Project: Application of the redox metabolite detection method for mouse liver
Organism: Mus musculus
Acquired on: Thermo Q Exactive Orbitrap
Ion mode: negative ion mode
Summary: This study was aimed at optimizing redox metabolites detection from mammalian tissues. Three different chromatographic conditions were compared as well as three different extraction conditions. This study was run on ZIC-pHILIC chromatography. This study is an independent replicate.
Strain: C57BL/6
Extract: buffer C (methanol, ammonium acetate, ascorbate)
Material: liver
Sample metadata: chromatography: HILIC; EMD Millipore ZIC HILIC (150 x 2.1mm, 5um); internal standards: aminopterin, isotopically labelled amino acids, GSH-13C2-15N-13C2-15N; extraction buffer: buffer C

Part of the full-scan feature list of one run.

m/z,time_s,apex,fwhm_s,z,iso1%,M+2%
250.145,556,6.7e4,3,-,-,-
90.028,556,6.6e4,13,-,-,-
665.071,556,6.1e4,6,-,-,-
363.038,556,4.5e4,6,-,-,-
665.111,556,4.5e4,9,-,-,-
235.121,556,4.1e4,4,-,-,-
543.015,556,3.6e4,7,-,-,-
425.088,556,3.5e4,3,-,-,-
394.965,556,3.4e4,6,-,-,-
520.036,556,3.0e4,4,-,-,-
294.181,556,2.8e4,4,-,-,-
80.965,558,1.6e5,43,-,-,-
123.902,558,1.2e5,15,-,-,-
164.000,558,1.1e5,12,-,-,-
109.041,558,7.6e4,12,-,-,-
146.059,558,7.5e4,9,-,-,-
72.993,558,6.2e4,9,-,-,-
239.060,558,5.4e4,6,-,-,-
365.136,558,3.9e4,6,-,-,-
374.070,558,3.7e4,6,-,-,-
254.034,558,3.6e4,7,-,-,-
278.002,558,3.6e4,7,-,-,-
242.221,558,3.5e4,4,-,-,-
234.158,558,3.3e4,4,-,-,-
522.036,558,2.9e4,4,-,-,-
443.104,558,2.7e4,10,-,-,-
394.052,558,2.7e4,6,-,-,-
167.044,559,1.5e5,12,-,-,-
73.569,559,7.5e4,12,-,-,-
292.058,559,6.4e4,6,-,-,-
228.205,559,5.8e4,6,-,-,-
418.093,559,4.8e4,8,-,-,-
163.062,559,4.7e4,105,-,-,-
469.019,559,4.3e4,6,-,-,-
562.037,559,3.6e4,10,-,-,-
399.096,559,3.4e4,6,-,-,-
558.066,559,3.3e4,12,-,-,-
250.153,559,2.6e4,4,-,-,-
387.068,559,2.2e4,4,-,-,-
341.109,560,7.4e4,4,-,-,-
